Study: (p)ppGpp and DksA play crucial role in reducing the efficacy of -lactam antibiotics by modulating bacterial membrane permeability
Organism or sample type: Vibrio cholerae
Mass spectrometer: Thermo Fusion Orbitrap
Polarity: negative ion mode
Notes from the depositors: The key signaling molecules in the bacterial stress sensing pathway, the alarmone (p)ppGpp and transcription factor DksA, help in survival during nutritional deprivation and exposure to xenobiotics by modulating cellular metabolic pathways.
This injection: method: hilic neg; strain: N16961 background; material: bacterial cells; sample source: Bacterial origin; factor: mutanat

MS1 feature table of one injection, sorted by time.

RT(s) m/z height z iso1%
441 140.9063 1.8e4 - -
441 316.9840 1.8e4 - -
441 869.9915 1.8e4 - -
441 676.9784 1.2e4 - -
443 304.9558 5.8e4 - -
443 702.9709 5.2e4 - -
443 743.9733 5.2e4 - -
443 927.9712 4.9e4 1 35
443 814.4976 4.0e4 - -
443 140.9471 3.6e4 - -
443 866.9779 3.4e4 - -
443 872.5392 3.2e4 - -
443 729.9753 3.1e4 - -
443 688.9739 2.8e4 - -
443 833.9868 2.8e4 - -
443 140.9745 2.8e4 - -
443 141.0594 2.8e4 - -
443 740.5039 2.7e4 - -
443 140.9792 2.4e4 - -
443 222.9808 2.3e4 - -
443 691.9957 2.1e4 - -
443 795.0069 2.0e4 - -
445 874.4870 5.3e4 - -
445 669.4794 5.3e4 - -
445 784.0301 5.2e4 - -
445 222.9781 3.7e4 - -
445 997.4925 3.6e4 - -
445 386.9359 3.5e4 - -
445 496.0098 3.2e4 - -
445 141.0861 3.0e4 - -
445 763.4631 2.1e4 - -
445 141.0485 2.1e4 - -
445 85.5932 1.8e4 - -
447 792.4844 5.7e4 - -
447 387.1215 5.3e4 - -
447 884.5197 5.1e4 - -
447 223.0607 4.5e4 - -
447 225.1108 4.0e4 - -
447 685.9764 3.1e4 - -
447 948.0367 2.9e4 - -
447 82.0031 2.9e4 - -
447 200.9726 2.6e4 - -
447 512.9872 2.6e4 - -
447 140.8327 2.6e4 - -
447 281.9822 2.2e4 - -
447 681.9639 2.0e4 - -
447 140.9802 1.9e4 - -
447 505.7824 1.9e4 - -
447 692.9917 1.8e4 - -
447 732.9948 1.7e4 - -
449 954.0412 4.3e4 - -
449 140.9466 3.5e4 - -
449 223.0623 3.3e4 - -
449 140.9642 2.9e4 - -
449 140.9138 2.6e4 - -
449 826.4787 2.1e4 - -
449 617.2251 1.9e4 - -
449 141.1264 1.6e4 - -
450 967.9693 5.6e4 - -
450 978.0021 5.3e4 2 79
450 803.9629 5.1e4 - -
450 676.9934 4.5e4 - -
450 855.4989 4.3e4 - -
450 347.0199 4.2e4 - -
450 948.9807 3.0e4 - -
450 141.1182 2.9e4 - -
450 971.9973 2.9e4 - -
450 669.9813 2.8e4 - -
450 306.4420 2.8e4 - -
450 767.9796 2.7e4 - -
450 989.9814 2.6e4 - -
450 785.4758 2.4e4 - -
450 288.0082 2.3e4 - -
450 845.4673 1.9e4 - -
450 211.0086 1.8e4 - -
450 765.9848 1.7e4 - -
452 831.0354 5.8e4 - -
452 679.0105 5.3e4 - -
452 843.5184 4.8e4 - -
452 553.9886 4.7e4 2 50
452 732.4938 4.4e4 - -
452 304.9745 4.2e4 - -
452 915.4890 4.1e4 - -
452 610.9881 3.6e4 - -
452 494.9954 3.5e4 - -
452 866.0325 3.5e4 - -
452 691.2086 3.4e4 - -
452 303.6141 3.3e4 - -
452 937.5030 2.8e4 - -
452 385.0133 2.6e4 - -
452 389.0551 2.5e4 - -
452 749.0326 2.1e4 - -
452 140.0086 1.7e4 - -
454 817.0103 5.3e4 - -
454 691.4923 4.9e4 - -
454 790.0341 4.6e4 - -
454 386.9306 4.4e4 - -
454 553.0118 3.9e4 - -
454 913.5413 3.6e4 - -
454 468.9030 3.0e4 - -
454 776.0092 2.8e4 - -
454 577.5664 2.5e4 - -
456 142.9959 5.7e4 - -
456 140.9180 5.0e4 - -
456 899.0139 4.9e4 - -
456 845.9678 4.0e4 - -
456 814.0189 3.5e4 - -
456 940.0144 2.7e4 - -
456 799.0013 2.6e4 - -
456 140.9844 2.4e4 - -
456 140.9908 2.4e4 - -
456 143.9912 1.8e4 - -
457 676.9639 4.5e4 - -
457 166.9937 3.9e4 - -
457 576.9520 3.6e4 - -
457 688.9453 3.5e4 - -
457 712.9635 3.2e4 - -
457 770.9475 2.8e4 - -
457 402.9746 2.6e4 - -
457 606.9420 2.5e4 - -
457 207.0462 2.0e4 - -
459 368.9769 5.8e4 - -
459 630.9603 3.9e4 - -
459 238.9682 3.1e4 - -
459 548.9573 3.0e4 - -
459 346.9741 3.0e4 - -
459 598.9549 2.3e4 - -
461 344.9584 5.2e4 - -
461 204.9707 4.3e4 - -
461 384.9510 2.0e4 - -
461 248.9396 9.5e3 - -
461 156.9649 7.2e3 - -
461 712.9060 7.2e3 - -
461 330.9427 6.6e3 - -
463 100.9855 1.7e4 - -
463 222.9368 1.6e4 - -
463 356.1036 1.4e4 - -
463 304.9400 1.3e4 - -
463 630.9029 1.0e4 - -
463 368.9196 8.9e3 - -
463 101.9807 8.9e3 - -
463 548.8999 7.2e3 - -
463 296.0825 6.2e3 - -
463 388.9402 4.9e3 - -
464 566.9230 1.3e4 - -
464 564.9311 1.1e4 - -
464 646.9344 8.9e3 - -
464 524.9128 7.7e3 - -
464 606.9157 7.1e3 - -
464 590.8849 6.3e3 - -
466 302.9478 2.3e4 - -
466 116.9284 1.9e4 - -
466 402.9170 1.4e4 - -
466 482.9281 1.3e4 - -
466 332.0592 1.3e4 - -
466 450.9227 9.5e3 - -
466 334.0562 5.7e3 - -
466 114.0559 4.7e3 - -
468 484.9199 1.3e4 - -
468 180.8399 8.0e3 - -
468 648.9267 7.0e3 - -
468 568.9203 6.9e3 - -
468 259.0227 6.3e3 - -
468 380.9350 5.9e3 - -
468 196.9001 5.6e3 - -
468 135.0310 5.6e3 - -
468 584.8946 5.1e3 - -
468 204.9133 4.8e3 - -
470 220.9447 2.9e4 - -
470 524.9386 1.8e4 - -
470 88.0402 1.4e4 - -
470 418.9485 1.4e4 - -
470 74.9617 1.3e4 - -
470 144.9753 9.2e3 - -
470 622.8899 6.9e3 - -
470 326.1108 6.2e3 - -
470 183.1026 6.1e3 - -
470 670.8954 5.6e3 - -
470 224.9339 5.4e3 - -
470 147.0298 5.3e3 - -
470 688.8622 5.0e3 - -
472 389.2912 3.6e4 - -
472 582.8969 1.2e4 - -
472 78.9589 1.2e4 - -
472 178.0734 1.2e4 - -
472 606.8587 7.7e3 - -
472 473.2184 6.9e3 - -
472 120.9486 6.9e3 - -
472 662.9084 6.8e3 - -
472 146.9658 6.6e3 - -
472 500.9516 6.3e3 - -
472 404.9144 5.5e3 - -
472 143.0234 4.9e3 - -
472 256.9344 4.6e3 - -
472 121.0391 4.4e3 - -
472 542.8801 4.3e3 - -
473 442.9095 9.6e3 - -
473 360.9065 9.2e3 - -
473 384.8936 8.6e3 - -
473 664.9008 7.7e3 - -
